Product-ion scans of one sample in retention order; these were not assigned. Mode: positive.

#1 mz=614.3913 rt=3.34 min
284.1935 100
426.2719 98
313.1862 92
437.3074 86
227.1910 64
437.2561 57
199.1951 56
143.1198 55
211.1704 54
355.2284 53
492.2815 52
614.3852 51
286.1870 48
200.1049 47
314.1916 47
328.2367 47
355.2564 46
381.2447 45

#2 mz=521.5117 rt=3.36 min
507.4960 100
498.4925 66
503.2599 57
442.4829 45
480.5040 43
375.9698 43
480.4735 43
435.5042 42
452.4836 40
433.4810 39
498.9977 39
363.2826 37
395.9809 37
424.4575 35
433.5099 35
401.8621 34
406.4885 34
482.4810 34

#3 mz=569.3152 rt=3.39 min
569.3083 100
287.1906 29
316.9378 25
359.7919 25
470.2912 24
458.4150 24
531.2673 24
426.8353 23
545.9643 21
454.8194 21
476.8095 21
512.7950 21
491.3993 20
566.6232 19
474.1076 19
564.7830 18
386.9944 17
564.8161 17

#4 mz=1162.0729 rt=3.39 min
241.0666 100
242.0701 21
181.0553 16
241.1002 13
239.0920 12
192.9201 10
953.5364 9
157.0587 9
611.4701 8
240.1862 8
243.0862 7
945.0123 6
943.9854 6
259.0851 4
169.9764 3

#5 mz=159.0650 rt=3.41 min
116.9324 100
124.9749 62
98.0677 56
143.9823 54
125.0016 50
133.9805 50
142.9836 50
134.9408 47
148.9503 47
97.9516 45
97.9909 44
131.0732 39
88.8789 38
106.9852 36
106.9667 35
125.9730 32
152.9554 31

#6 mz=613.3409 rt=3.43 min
613.3398 100
426.8185 42
410.3832 33
350.8649 33
422.8788 28
423.8569 28
576.5276 26
442.8438 24
259.0881 22
283.1565 22
389.8439 22
391.3495 21
396.9091 20
399.7990 20
501.3782 20
444.8971 19
478.8787 19
408.3831 19

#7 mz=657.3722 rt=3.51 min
312.8856 100
534.2369 86
567.7783 75
568.7740 71
186.1567 70
308.9052 66
133.0824 64
655.4296 64
488.7525 61
485.7538 59
530.7946 54
471.9700 50
537.7964 50
450.9586 46
518.7207 45
556.9866 45
372.1150 43
460.8194 41

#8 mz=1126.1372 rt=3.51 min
205.1289 100
206.1539 21
92.9752 20
223.1391 15
869.1428 15
898.0825 15
206.1315 15
228.0593 15
204.0943 13
207.9942 13
629.2435 13
914.8315 12
172.9452 12
738.7523 11
935.7221 10
1115.5981 9
870.6328 8
982.6763 8

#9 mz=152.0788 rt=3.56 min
134.9419 100
116.9296 26
54.9553 20

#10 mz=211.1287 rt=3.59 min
133.9787 100
124.9739 82
142.9830 72
152.9777 58
187.0289 40
134.0042 39
144.9817 36
154.9537 36
156.9714 36
172.9636 34
143.9895 34
194.9836 33
115.9650 31
131.9286 31
186.9800 31
135.9660 30
140.9555 30
150.9598 30

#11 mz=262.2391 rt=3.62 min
216.9358 100
234.9471 91
198.9323 72
134.9398 57
231.8988 57
182.9332 56
193.0055 54
136.9277 53
133.9764 52
136.1097 49
200.1964 48
98.9758 47
201.2063 43
168.0421 42
238.9457 41
176.9781 40
237.9531 40
207.9052 38

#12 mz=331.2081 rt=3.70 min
331.2079 100
290.8915 35
307.8992 35
299.9072 34
232.9299 34
117.9978 32
239.9301 32
204.9277 30
193.0166 30
210.0531 30
200.9666 28
265.9098 27
168.9613 25
263.0924 25
134.1031 24
274.8807 24
329.2100 24
294.9170 23

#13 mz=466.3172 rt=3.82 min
227.1420 100
284.2141 70
241.1993 67
380.8912 65
175.1469 61
412.2752 61
69.9197 58
147.1186 58
285.2235 54
209.1319 53
304.1730 50
65.9448 49
198.9836 48
319.2328 47
248.0136 46
269.1535 46
228.1463 45
320.2643 45

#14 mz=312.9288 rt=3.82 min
294.9224 100
260.8978 38
225.9139 36
295.1935 34
312.9298 33
258.9037 32
275.1976 32
295.9252 31
130.1550 29
245.1060 28
111.0741 26
142.9984 26
288.9443 26
296.9208 25
196.1658 24
260.0880 23
224.9553 22
158.8961 22

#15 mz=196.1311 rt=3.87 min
174.9727 100
134.9383 72
138.9632 58
156.9667 54
138.9544 53
147.9859 42
139.9750 40
192.9781 38
122.9510 31
168.9227 31
172.9951 31
120.9569 30
180.9455 30
139.9514 28
172.9637 28
152.9496 26
111.1121 24
154.0620 23

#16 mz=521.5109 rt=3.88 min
451.4895 100
432.4915 52
507.4911 52
498.4910 48
442.4745 35
394.9699 31
414.8355 31
433.4765 31
480.4801 30
489.5153 30
451.2039 28
424.4749 27
452.0051 27
415.2893 26
499.0012 26
266.1176 25
480.5092 25
442.9810 24

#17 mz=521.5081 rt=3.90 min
507.4940 100
451.4851 83
442.4755 48
498.5053 48
480.5121 46
424.4712 44
498.7006 43
451.9966 42
431.3586 40
489.4915 40
464.8716 38
183.1486 37
340.2684 37
424.9877 37
460.5078 35
507.9916 35
286.2641 34
411.8712 34

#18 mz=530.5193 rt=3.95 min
507.4883 100
340.0118 58
509.9926 57
460.4952 46
325.1807 45
509.4807 43
498.4966 42
359.9577 39
410.3470 38
448.8200 38
528.0170 38
451.3898 37
390.8539 33
437.8313 33
519.0063 33
451.1363 32
131.0642 31
431.8795 31

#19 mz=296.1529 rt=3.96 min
168.1693 100
235.9480 36
239.9626 32
257.2495 29
121.1011 29
250.1575 28
149.1374 28
187.1704 26
216.9377 26
101.0565 26
257.9624 26
287.0388 26
234.8707 25
225.0776 25
97.0658 24
126.0066 24
123.1142 24
159.0816 24

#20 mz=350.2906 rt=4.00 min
244.2258 100
288.2506 32
245.2267 30
350.2892 29
156.1770 26
147.1258 24
289.2468 18
306.9162 16
146.1227 15
224.8927 15
314.9580 14
203.0219 14
226.1173 13
103.0255 13
200.1962 12
232.1325 11
241.0346 11
182.1850 11

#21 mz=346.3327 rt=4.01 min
232.9211 100
133.0803 96
271.0953 95
294.8758 86
302.9152 86
252.1308 81
264.8927 81
343.6858 79
244.2321 77
224.8838 74
108.9985 72
256.2691 68
186.1379 63
238.9670 63
284.2958 61
294.9100 61
286.0424 60
254.9145 58

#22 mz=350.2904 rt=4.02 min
244.2285 100
146.1149 39
132.1083 27
156.1726 23
302.8806 19
96.9288 17
221.8903 17
132.0360 17
223.9244 17
197.0444 16
218.8756 16
275.9340 16
183.1973 16
329.8891 16
288.2536 16
289.2571 14
182.1948 14
149.0088 13

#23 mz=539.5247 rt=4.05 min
451.4903 100
498.4945 91
507.4996 73
489.4787 52
442.4872 50
480.4794 46
508.0030 40
328.9107 34
395.4880 30
253.9183 29
386.9826 29
488.3045 28
135.0053 27
488.4891 27
500.3235 27
424.4851 26
428.8511 26
489.9871 26

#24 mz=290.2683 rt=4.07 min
102.0904 100
198.9361 51
132.1044 40
106.0902 39
158.9211 39
174.8994 39
270.9413 38
238.8808 37
266.9066 37
228.2295 35
257.9752 35
214.9136 33
230.9308 33
250.1984 33
144.0730 32
229.2414 32
237.0828 32
88.0745 30

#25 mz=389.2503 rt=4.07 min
389.2449 100
292.9048 53
310.8766 44
231.8900 43
304.9087 39
202.1244 38
178.1137 35
327.8726 34
354.9034 32
290.9033 31
253.9435 29
307.8889 29
149.0208 28
223.1095 28
366.8926 27
337.9026 26
141.0712 26
295.1865 26

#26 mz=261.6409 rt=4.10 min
244.9330 100
254.9556 63
200.2045 52
134.9429 49
131.0004 46
120.9063 45
108.0846 42
218.9343 41
149.0087 40
228.2396 40
238.9546 40
156.9465 38
100.1090 37
140.9744 37
200.1442 37
237.9288 37
194.9669 36
195.0586 36

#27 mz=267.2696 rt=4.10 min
98.9838 100
174.9810 86
109.1022 68
206.1111 60
205.9113 56
200.8962 55
198.9361 54
234.9405 54
205.9969 52
228.9222 52
160.9081 51
144.9577 49
120.0222 48
121.0988 48
252.9682 48
197.0135 46
123.9963 45
183.0948 44

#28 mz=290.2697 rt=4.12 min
228.2318 100
162.9378 43
230.9217 43
181.0605 43
239.9271 43
220.9282 40
120.0244 39
198.9301 38
150.1105 37
192.0480 35
186.9228 34
272.9551 33
174.1038 31
158.9336 30
275.6926 28
274.2019 26
138.9625 25
236.9419 25

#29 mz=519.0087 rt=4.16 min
507.4932 100
508.0137 58
498.4944 54
298.0743 43
451.9816 42
468.8156 40
451.4840 39
467.8614 38
498.9904 37
413.2611 35
386.4662 35
480.4731 35
492.7050 34
442.4831 33
442.9737 33
168.9872 32
516.5037 32
335.1115 30

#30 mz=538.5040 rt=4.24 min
386.4767 100
446.8583 83
451.4908 80
395.4444 61
439.3434 60
129.0681 59
391.2000 58
411.2177 57
498.4921 57
442.4873 56
386.9825 54
216.0627 52
395.2704 52
404.4758 52
453.7932 52
430.8533 51
447.8766 51
173.0055 48

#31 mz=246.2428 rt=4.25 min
106.0830 100
200.9526 45
124.0163 42
156.9714 38
234.9499 34
238.9299 34
201.0738 33
228.9192 33
112.9879 32
182.9361 32
224.9343 32
135.0510 32
244.2005 30
176.9413 29
203.2202 28
229.2353 28
77.9441 26
102.0900 26

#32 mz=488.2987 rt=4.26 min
488.2924 100
467.3322 19
378.8690 15
332.8686 15
308.8738 14
429.8688 14
360.8940 13
324.2630 13
430.8492 13
388.9098 12
456.2666 12
280.1956 12
410.8345 12
184.0731 12
360.8525 12
378.0510 11
464.8803 11
334.8493 11

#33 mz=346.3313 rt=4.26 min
346.3270 100
289.1453 58
284.2888 57
116.9308 55
230.1637 54
183.1056 53
208.9276 53
209.0426 53
102.0958 52
248.9415 51
211.0720 48
149.0523 47
202.2120 47
210.9160 45
234.8890 45
328.3244 45
290.8863 44
329.8636 44

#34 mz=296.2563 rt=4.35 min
198.9277 100
156.0482 53
182.9872 50
125.0172 46
216.9054 46
165.0596 44
144.0706 42
233.8750 42
178.0807 41
262.9151 40
278.8987 38
153.0195 36
253.9594 35
257.9728 35
273.9254 33
254.8698 32
260.9772 32
159.1117 30

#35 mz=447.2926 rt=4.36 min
447.2909 100
224.9164 17
391.8139 17
338.2610 17
320.8837 16
445.2622 16
368.8749 15
100.0473 14
332.2231 14
273.1950 13
413.1842 13
185.0972 12
417.1842 12
352.8684 11
324.8866 11
388.8471 11
263.1215 11
253.1960 10

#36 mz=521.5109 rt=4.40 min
507.4914 100
261.1540 55
395.4855 53
449.8277 47
494.9105 47
248.1263 45
441.8442 45
386.4623 42
424.4715 39
498.4956 39
377.9738 38
498.9945 38
442.9821 36
404.4771 36
489.4863 36
330.9809 35
519.5096 34
369.8397 33

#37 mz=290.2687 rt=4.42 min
228.2303 100
229.2321 41
288.2848 35
150.1130 34
233.1517 32
106.0800 27
110.9926 27
215.8873 26
234.9561 25
102.0918 24
200.9229 23
217.9320 23
169.0286 23
198.9277 22
257.9497 22
272.2667 22
101.0165 22
185.2001 21

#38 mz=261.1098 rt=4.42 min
236.9471 100
234.9505 65
112.9943 55
166.9354 49
152.9334 46
259.1874 46
204.9507 44
123.0591 43
133.0687 43
157.1010 43
254.9543 43
182.9711 42
200.0036 42
214.9240 41
223.8678 41
251.0770 39
194.9142 38
181.9851 37

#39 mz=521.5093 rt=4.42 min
507.4897 100
480.4808 92
498.4920 77
395.4807 45
394.6696 43
452.0012 43
424.4753 39
452.5054 39
368.8115 38
400.8538 37
492.6874 36
451.4998 35
366.1045 34
380.8485 32
115.0394 30
429.8443 30
499.4785 30
420.4366 29

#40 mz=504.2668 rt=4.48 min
504.2646 100
386.1497 36
314.1396 33
218.9403 30
237.1319 30
372.1115 30
351.2005 29
486.5305 28
139.0705 27
462.8416 27
377.3710 26
399.3619 26
118.9201 25
370.8809 23
437.1867 23
298.2633 22
155.0833 22
495.4993 22

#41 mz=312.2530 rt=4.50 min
294.9189 100
258.8925 37
260.9227 31
276.9042 30
160.1194 28
108.0598 28
161.0697 25
304.9540 24
258.9538 24
236.8533 22
161.1505 21
105.0338 21
300.9279 21
218.8873 20
190.8950 20
206.0285 19
222.1599 19
236.9420 19

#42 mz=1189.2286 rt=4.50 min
268.2234 100
269.2242 19
270.2357 14
93.9097 11
932.6045 9
1073.2009 8
901.6992 7
196.7848 7
512.2817 7
268.2674 6
271.1051 6
466.3055 6
871.6903 6
1002.6547 6
1084.4963 6
266.8320 5
907.0585 5
267.7425 4

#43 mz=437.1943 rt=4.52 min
437.1916 100
233.8934 32
283.9471 31
301.9052 30
252.0992 29
333.8567 28
417.2943 27
179.1761 25
323.2183 25
409.1595 25
195.0060 24
359.2036 24
372.8601 24
404.3579 24
358.8644 24
435.3630 24
234.9014 23
259.0851 23

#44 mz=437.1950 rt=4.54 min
437.1894 100
267.1766 35
296.9545 33
199.9334 30
207.8769 30
237.1075 27
279.1049 27
277.1214 26
331.0933 26
230.9039 25
350.8802 25
135.0007 24
149.1108 24
302.8737 24
303.1233 24
435.3787 24
259.0916 22
295.1936 22

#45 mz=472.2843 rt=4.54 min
141.0478 100
428.2296 80
185.0649 63
383.2382 63
327.9125 62
337.2451 62
442.2961 58
298.8133 56
170.0828 55
95.0891 52
430.9091 52
183.1192 51
319.2757 51
325.2599 50
352.2152 48
428.8244 48
127.0358 47
167.0461 47

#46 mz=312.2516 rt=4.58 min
312.2490 100
294.9189 60
210.0389 51
270.9152 47
135.0515 44
295.8970 44
276.9200 43
222.9225 41
294.9475 38
222.9462 37
224.9345 37
278.8491 35
240.9913 35
185.1488 34
269.9078 33
209.0427 32
232.9241 32
260.9099 32

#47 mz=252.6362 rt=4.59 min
234.9489 100
216.9408 92
166.0372 37
236.9588 36
135.9684 34
97.1149 33
203.9127 31
179.1053 30
215.1487 30
217.9386 30
200.9305 29
188.1104 28
210.9576 28
249.0892 28
113.9880 27
187.0916 27
155.0660 27
158.9312 27

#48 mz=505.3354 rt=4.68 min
505.3348 100
253.1328 9
169.0182 9
133.0848 8
386.4153 8
413.2584 7
447.8640 7
133.9282 7
174.0902 7
284.1981 7
287.8717 7
320.8838 7
410.8830 6
324.9010 6
359.2335 6
451.8589 6
245.0187 6
396.8497 6

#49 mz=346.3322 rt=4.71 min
284.2930 100
235.9540 19
233.8080 17
146.0829 16
276.7636 16
281.1152 16
205.0701 15
275.7058 15
234.9621 15
214.9297 14
329.9863 14
146.1142 14
130.9958 13
225.1640 13
107.0861 12
133.0962 12
102.0224 12
234.9042 12

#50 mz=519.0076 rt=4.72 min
498.4922 100
395.4883 86
296.2477 73
387.1506 65
386.4719 62
338.3121 59
426.0914 59
195.1113 55
351.1405 52
442.4745 49
442.7098 49
364.4051 48
325.7115 47
449.0263 46
450.2747 46
374.2359 45
507.9909 45
439.9896 44

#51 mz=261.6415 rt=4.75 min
236.9446 100
253.1422 81
113.9894 73
178.0674 67
181.0953 63
175.0915 62
179.1147 61
103.1081 58
219.1904 55
231.1575 55
242.1039 55
180.0662 54
211.1062 54
181.1140 53
214.1490 51
216.1035 51
228.2426 51
121.0988 50

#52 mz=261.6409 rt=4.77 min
236.9406 100
244.1221 68
181.0759 67
105.0724 62
216.0977 62
253.1422 62
131.9994 61
233.9237 61
121.1032 60
213.1227 60
197.1084 59
245.0031 59
251.1178 58
181.1006 52
211.0344 51
233.7473 51
241.2753 51
259.2763 50

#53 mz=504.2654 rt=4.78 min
504.2653 100
486.2626 30
332.8687 17
391.0033 16
362.8957 15
355.2861 14
444.8258 14
464.8804 14
349.0603 13
408.8615 13
342.9447 13
467.1990 13
401.8139 12
406.1153 12
422.3595 12
463.8474 12
488.2793 12
384.2289 12

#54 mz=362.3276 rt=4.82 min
300.2872 100
362.3234 52
256.2631 41
132.0995 23
238.2510 16
146.1160 15
257.2670 15
301.2944 13
147.1112 8
102.0898 8
125.0128 7
302.2961 7
193.9435 7
242.9062 6
141.8329 6
133.1054 6
271.2785 6
194.9058 6

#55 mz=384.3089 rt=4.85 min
384.3079 100
207.0972 18
110.0599 17
358.7960 17
201.0934 16
295.2067 16
174.9466 16
275.0818 16
331.2159 15
361.2528 15
131.0003 15
239.2650 14
380.8092 14
282.8785 14
320.3208 14
242.0481 13
310.8762 13
290.8882 13

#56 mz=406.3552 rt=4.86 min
300.2911 100
301.3382 46
231.9261 40
401.1918 38
159.0764 35
225.1549 35
301.2939 35
406.3522 35
270.9279 35
155.1078 34
296.3218 34
344.3125 34
236.8927 33
214.9092 31
218.1579 31
302.1605 31
344.3566 31
216.9756 30

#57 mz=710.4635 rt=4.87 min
437.1917 100
438.1956 38
564.4136 18
560.2960 13
437.0822 10
437.2610 9
515.7939 8
356.2125 8
588.7986 8
693.7043 8
567.8019 8
581.1547 8
633.1860 8
623.7274 7
166.9070 7
577.2439 7
619.0372 6
684.0676 6

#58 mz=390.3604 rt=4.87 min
284.2998 100
390.3574 92
328.3161 71
200.0090 48
329.3506 46
102.0566 44
240.2688 44
154.0594 41
346.9044 38
248.8943 38
279.9425 38
265.9519 37
302.9286 37
170.1059 35
368.8684 35
255.9313 34
156.0879 32
268.8824 32

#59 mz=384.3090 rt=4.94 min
384.3099 100
331.2128 21
249.9468 18
121.0682 15
219.0491 15
198.9894 15
328.7917 14
153.0490 13
275.0623 13
317.9547 13
313.1989 13
251.1053 12
268.8272 12
277.9164 12
327.2175 12
286.0153 11
297.0759 11
302.9669 11

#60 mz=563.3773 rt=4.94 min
563.3749 100
387.2486 13
521.1701 13
404.3657 13
226.9464 12
498.3012 12
393.4850 11
445.0525 11
130.9982 11
184.0758 11
465.2065 11
135.1162 10
321.2723 10
369.1018 10
117.0900 9
340.2723 9
324.8974 9
339.6782 9

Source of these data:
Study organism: Bryozoan and Tunicates
Acquired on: maXis
Study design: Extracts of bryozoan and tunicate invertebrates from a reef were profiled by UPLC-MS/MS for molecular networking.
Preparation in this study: Invertebrate extracts analysed by UPLC-MS/MS on a maXis instrument.
Run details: method: UPLC-MS/MS, maXis; material: invertebrate extract (bryozoan or tunicate)
Title: Moorea Reef Invertebrate Interactions UPLC MS/MS
Accession: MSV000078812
